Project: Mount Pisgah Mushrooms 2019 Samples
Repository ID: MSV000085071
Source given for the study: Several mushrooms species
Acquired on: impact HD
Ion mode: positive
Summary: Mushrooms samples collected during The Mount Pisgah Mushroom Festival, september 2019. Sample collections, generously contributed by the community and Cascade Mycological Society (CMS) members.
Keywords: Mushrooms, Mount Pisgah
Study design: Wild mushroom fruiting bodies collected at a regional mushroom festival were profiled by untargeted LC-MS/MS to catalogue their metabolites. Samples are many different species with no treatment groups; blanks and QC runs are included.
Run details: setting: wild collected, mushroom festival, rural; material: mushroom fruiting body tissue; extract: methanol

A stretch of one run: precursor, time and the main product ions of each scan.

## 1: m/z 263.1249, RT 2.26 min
70.0340 7%
103.0265 11%
116.0447 25%
120.0552 100%
121.0593 9%
201.0852 21%
202.0878 3%
229.0815 14%
261.1096 7%
263.1241 5%

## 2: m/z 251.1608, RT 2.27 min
84.0516 9%
108.0542 23%
136.0516 54%
148.0894 9%
191.1350 100%
192.1378 14%
208.1150 10%
219.1320 39%
249.1436 20%
251.1615 20%

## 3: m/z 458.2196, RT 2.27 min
87.0250 18%
110.0434 15%
112.0124 45%
116.0441 17%
129.0784 17%
130.0255 20%
184.0513 23%
215.1204 21%
226.0663 100%
244.0775 36%

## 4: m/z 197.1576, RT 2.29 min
70.0334 100%
112.0605 7%
115.0278 3%
141.0462 21%
154.0417 4%
155.0413 4%
156.0575 3%
167.0511 15%
168.0599 33%
169.0627 12%

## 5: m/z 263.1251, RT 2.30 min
70.0333 8%
103.0269 13%
110.0442 2%
116.0448 26%
120.0552 100%
121.0578 8%
207.0753 4%
246.0879 3%
261.1446 3%
263.1236 10%

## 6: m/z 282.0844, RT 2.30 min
120.0550 21%
162.0336 20%
175.1029 17%
176.0496 18%
203.0999 23%
207.0337 21%
221.1122 100%
222.0593 26%
222.1145 19%
238.0694 53%

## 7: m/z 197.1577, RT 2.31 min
70.0332 100%
71.0358 3%
112.0612 8%
141.0476 7%
155.0402 3%
167.0521 8%
168.0598 18%
169.0662 4%
180.0588 3%
194.0783 3%

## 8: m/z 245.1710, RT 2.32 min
69.0390 8%
86.0670 100%
160.0604 6%
175.0421 6%
176.0520 10%
187.0555 7%
215.0625 5%
215.0956 8%
243.0935 6%
243.1471 12%

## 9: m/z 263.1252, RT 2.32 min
70.0338 7%
103.0265 13%
116.0444 25%
120.0549 100%
121.0583 5%
207.0753 8%
226.0417 7%
244.0532 5%
246.0886 7%
263.1227 29%

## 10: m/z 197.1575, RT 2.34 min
70.0335 100%
112.0604 8%
115.0281 4%
123.0667 3%
141.0463 10%
154.0429 3%
167.0519 12%
168.0590 18%
169.0660 3%
180.0603 6%

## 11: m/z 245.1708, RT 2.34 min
69.0373 11%
84.0147 5%
86.0666 100%
110.0447 5%
141.0471 7%
159.0641 5%
176.0490 10%
187.0559 11%
243.0920 8%
243.1455 12%

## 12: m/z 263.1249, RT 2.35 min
70.0334 8%
103.0265 13%
116.0449 24%
120.0553 100%
198.0442 6%
207.0737 8%
226.0419 9%
244.0533 8%
246.0880 6%
263.1231 26%

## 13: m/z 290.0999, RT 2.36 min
109.0370 6%
136.0632 39%
137.0710 14%
164.0606 31%
170.0759 5%
188.0514 11%
191.0617 7%
230.0655 6%
256.0555 6%
290.1004 100%

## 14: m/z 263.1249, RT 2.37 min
70.0328 6%
103.0269 13%
116.0442 33%
120.0552 100%
121.0587 7%
198.0447 6%
207.0742 6%
226.0423 6%
244.0538 7%
263.1242 18%

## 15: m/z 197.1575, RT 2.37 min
70.0333 100%
115.0272 16%
138.0299 12%
141.0476 15%
155.0375 11%
167.0518 40%
168.0593 50%
169.0627 19%
180.0609 23%
182.0664 10%

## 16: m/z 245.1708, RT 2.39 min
69.0383 12%
86.0668 100%
87.0698 5%
132.0776 5%
175.0427 11%
176.0497 14%
215.0651 5%
243.0604 5%
243.0858 4%
243.1435 8%

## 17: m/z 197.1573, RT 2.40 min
70.0335 100%
91.0253 4%
112.0600 6%
115.0272 5%
123.0658 7%
141.0471 7%
167.0525 16%
168.0599 27%
169.0601 7%
180.0616 10%

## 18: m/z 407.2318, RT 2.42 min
86.0668 15%
164.0856 45%
196.1146 21%
210.0946 16%
212.1106 32%
230.1227 100%
323.1859 91%
324.1887 18%
353.1968 21%
371.2088 24%

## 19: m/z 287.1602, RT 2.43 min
70.0337 83%
116.0443 46%
170.0755 72%
174.0667 100%
175.0981 44%
181.1136 47%
182.0983 69%
228.0606 51%
228.1058 56%
287.1583 99%

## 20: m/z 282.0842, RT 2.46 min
103.0265 8%
120.0553 100%
121.0579 7%
149.0836 7%
162.0332 8%
166.0661 13%
176.0500 17%
205.0543 6%
207.0355 15%
222.0604 16%

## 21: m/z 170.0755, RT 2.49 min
110.0326 3%
126.0092 5%
127.0286 4%
128.0377 28%
129.0435 8%
144.0206 3%
154.0436 8%
155.0403 15%
168.0598 4%
170.0757 100%

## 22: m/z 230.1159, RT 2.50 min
70.0335 48%
94.0371 4%
129.0236 4%
136.0626 7%
138.0790 19%
150.0800 33%
168.0918 6%
198.0876 100%
199.0900 6%
230.1157 36%

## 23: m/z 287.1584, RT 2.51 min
70.0331 74%
116.0445 65%
153.1163 61%
174.0677 92%
181.1146 68%
182.0981 60%
228.1064 48%
268.0473 88%
272.1014 70%
287.1594 100%

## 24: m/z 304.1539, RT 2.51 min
130.0414 21%
132.0568 31%
144.0571 36%
159.0700 78%
170.0394 19%
188.0526 25%
216.0492 18%
242.0299 21%
244.0450 100%
245.0478 18%

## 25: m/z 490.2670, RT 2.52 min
86.0669 100%
129.0771 57%
143.0946 50%
157.1117 45%
173.1090 56%
201.1061 57%
215.1226 67%
230.1204 43%
242.1355 42%
243.1184 63%

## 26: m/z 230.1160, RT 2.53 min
70.0333 68%
86.0667 11%
91.0253 12%
136.0614 15%
138.0779 25%
150.0797 45%
168.0918 12%
183.0837 12%
198.0883 100%
230.1156 58%

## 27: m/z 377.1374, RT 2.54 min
110.0443 12%
120.0554 9%
129.0777 7%
172.0663 23%
200.0634 8%
216.0591 8%
243.0728 100%
244.0747 18%
359.1271 9%
377.1380 37%

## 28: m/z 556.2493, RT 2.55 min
70.0335 10%
129.0779 5%
155.0594 5%
183.1301 5%
211.1271 5%
214.1170 100%
215.1207 17%
394.1913 20%
395.1932 5%
556.2484 80%

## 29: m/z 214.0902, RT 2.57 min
84.0154 68%
93.0293 68%
93.9990 74%
103.0260 100%
105.0410 80%
122.0713 78%
130.0426 78%
136.0520 96%
155.0423 72%
197.0882 83%

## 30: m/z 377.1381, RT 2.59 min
129.0773 6%
172.0668 17%
198.0481 8%
200.0640 8%
216.0598 8%
243.0724 100%
244.0764 17%
359.1254 7%
375.1450 6%
377.1369 42%

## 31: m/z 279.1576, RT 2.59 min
86.0670 31%
103.0267 12%
120.0555 100%
121.0559 5%
149.0843 9%
176.0503 6%
222.0591 6%
234.1337 10%
236.0552 6%
262.1285 31%

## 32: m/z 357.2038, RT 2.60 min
70.0332 31%
112.0604 27%
114.0759 57%
116.0446 33%
137.0736 29%
158.0698 28%
175.0980 29%
247.1044 100%
262.1053 42%
357.2050 92%

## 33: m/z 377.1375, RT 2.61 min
120.0546 3%
172.0665 20%
198.0474 7%
200.0631 7%
216.0595 10%
243.0724 100%
244.0753 16%
359.1261 5%
375.1281 4%
377.1379 30%

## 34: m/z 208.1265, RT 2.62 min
70.0329 27%
120.0550 18%
136.0638 32%
141.0465 27%
167.0535 20%
168.0601 98%
169.0677 100%
176.0977 67%
182.0779 27%
194.0783 21%

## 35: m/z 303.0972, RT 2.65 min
132.0567 7%
159.0700 18%
188.0522 7%
191.0632 7%
216.0486 13%
242.0296 22%
244.0453 100%
245.0495 12%
286.0689 8%
301.1435 5%

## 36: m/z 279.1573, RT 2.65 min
70.0324 9%
86.0669 100%
120.0553 79%
162.0343 11%
166.0649 16%
176.0509 15%
207.0359 14%
222.0582 12%
259.1309 9%
277.1404 10%

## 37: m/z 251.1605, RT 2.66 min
95.0319 3%
96.0390 2%
135.0671 2%
136.0746 3%
137.0835 89%
138.0869 7%
149.0851 3%
163.1015 3%
195.0939 2%
251.1608 100%

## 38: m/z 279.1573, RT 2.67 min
69.0379 9%
86.0669 100%
103.0264 10%
120.0552 76%
160.0545 7%
166.0652 17%
176.0499 18%
207.0352 14%
221.0510 8%
222.0570 8%

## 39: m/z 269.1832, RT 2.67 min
70.0333 20%
103.0268 27%
107.0214 18%
118.0261 19%
120.0192 24%
123.0667 100%
152.0484 21%
153.0504 22%
180.0699 16%
237.0719 26%

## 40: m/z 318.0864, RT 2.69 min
185.0403 16%
197.0418 18%
211.0224 43%
213.0376 26%
229.0341 94%
241.0350 51%
243.0502 20%
257.0304 94%
258.0629 26%
269.0311 100%

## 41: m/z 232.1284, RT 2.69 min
70.0335 25%
85.0336 3%
103.0266 6%
112.0602 4%
113.0682 3%
145.0530 10%
172.0917 5%
188.0988 3%
214.1170 37%
232.1283 100%

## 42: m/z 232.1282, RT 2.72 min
70.0336 57%
85.0335 5%
91.0248 4%
103.0263 8%
112.0601 4%
113.0683 6%
145.0526 14%
172.0914 7%
214.1167 52%
232.1285 100%

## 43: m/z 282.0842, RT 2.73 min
103.0271 16%
120.0551 100%
121.0581 13%
157.0434 12%
172.0555 25%
182.0410 15%
200.0518 28%
207.0346 15%
218.0645 14%
222.0599 13%

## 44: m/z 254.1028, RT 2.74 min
167.0535 3%
181.0686 2%
193.0702 3%
194.0781 19%
195.0818 3%
222.0745 7%
226.0708 2%
238.0709 8%
252.1642 3%
254.1032 100%

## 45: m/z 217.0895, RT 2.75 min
83.0191 23%
101.0322 17%
111.0171 52%
127.0508 17%
144.0576 18%
155.0477 100%
162.0349 24%
172.0556 28%
173.0602 31%
190.0694 17%

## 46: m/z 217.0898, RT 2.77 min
83.0192 37%
101.0322 18%
111.0176 64%
113.0328 24%
144.0567 27%
155.0484 100%
162.0334 42%
172.0552 53%
173.0600 50%
190.0668 27%

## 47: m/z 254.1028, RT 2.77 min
167.0607 2%
168.0604 2%
193.0699 5%
194.0777 29%
195.0815 4%
222.0750 12%
223.0774 2%
226.0702 2%
238.0717 5%
254.1032 100%

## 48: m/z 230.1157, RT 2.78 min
70.0334 24%
111.0171 11%
136.0625 21%
138.0786 57%
150.0795 70%
182.0776 17%
182.0974 19%
198.0877 100%
214.1166 19%
230.1165 14%

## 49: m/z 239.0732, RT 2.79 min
91.0250 33%
120.0558 59%
125.0827 100%
132.0583 32%
136.0505 27%
177.1185 50%
178.0647 27%
193.0716 26%
209.1026 33%
239.0732 28%

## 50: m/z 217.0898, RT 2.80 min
83.0191 45%
101.0316 15%
111.0175 62%
113.0337 19%
127.0509 18%
155.0483 100%
162.0334 17%
172.0556 24%
173.0599 41%
174.0705 31%

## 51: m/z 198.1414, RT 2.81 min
82.0351 19%
83.0191 70%
94.0362 5%
95.0442 22%
96.0520 10%
97.0368 5%
138.1040 100%
139.0883 15%
139.1068 7%
198.1418 6%

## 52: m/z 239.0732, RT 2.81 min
105.0412 24%
120.0559 30%
125.0827 100%
169.0706 25%
177.1189 25%
178.0662 46%
192.0824 25%
196.0931 22%
206.0638 55%
239.0735 34%

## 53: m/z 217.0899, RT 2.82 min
83.0195 49%
101.0325 23%
111.0174 69%
113.0332 18%
127.0510 18%
128.0371 8%
137.0355 9%
155.0484 100%
173.0606 39%
217.0899 9%

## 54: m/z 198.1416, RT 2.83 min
82.0352 24%
83.0194 96%
91.0260 7%
94.0358 8%
95.0443 24%
96.0519 14%
138.1040 100%
139.0882 16%
139.1073 6%
196.0922 5%

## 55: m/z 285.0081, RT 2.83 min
92.0209 80%
93.0241 5%
108.0175 100%
110.0344 6%
129.9918 12%
137.0839 7%
155.9896 91%
156.9918 5%
166.0290 6%
242.0303 10%

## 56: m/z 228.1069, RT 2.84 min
82.9823 17%
91.0252 20%
99.0164 36%
114.0287 18%
122.0713 23%
126.0303 53%
150.0692 30%
182.0973 100%
198.0870 20%
226.1097 19%

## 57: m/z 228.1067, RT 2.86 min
81.9986 18%
84.9979 18%
99.0166 49%
108.0180 29%
114.0281 22%
122.0713 22%
126.0303 28%
150.0694 38%
180.0453 19%
182.0973 100%

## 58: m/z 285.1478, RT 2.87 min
70.0336 8%
103.0269 6%
107.0223 6%
131.0248 3%
135.0673 3%
137.0836 35%
149.0848 9%
193.0794 5%
194.0867 9%
285.1474 100%

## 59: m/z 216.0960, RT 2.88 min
103.0269 5%
106.0383 12%
117.0320 8%
127.0292 16%
128.0376 100%
129.0424 16%
154.0434 12%
155.0385 31%
156.0591 10%
157.0445 10%

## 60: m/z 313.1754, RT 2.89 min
70.0332 24%
124.0509 14%
136.0520 22%
156.0799 92%
164.0600 16%
176.0875 14%
177.1189 27%
178.1031 22%
196.0898 86%
198.1055 100%
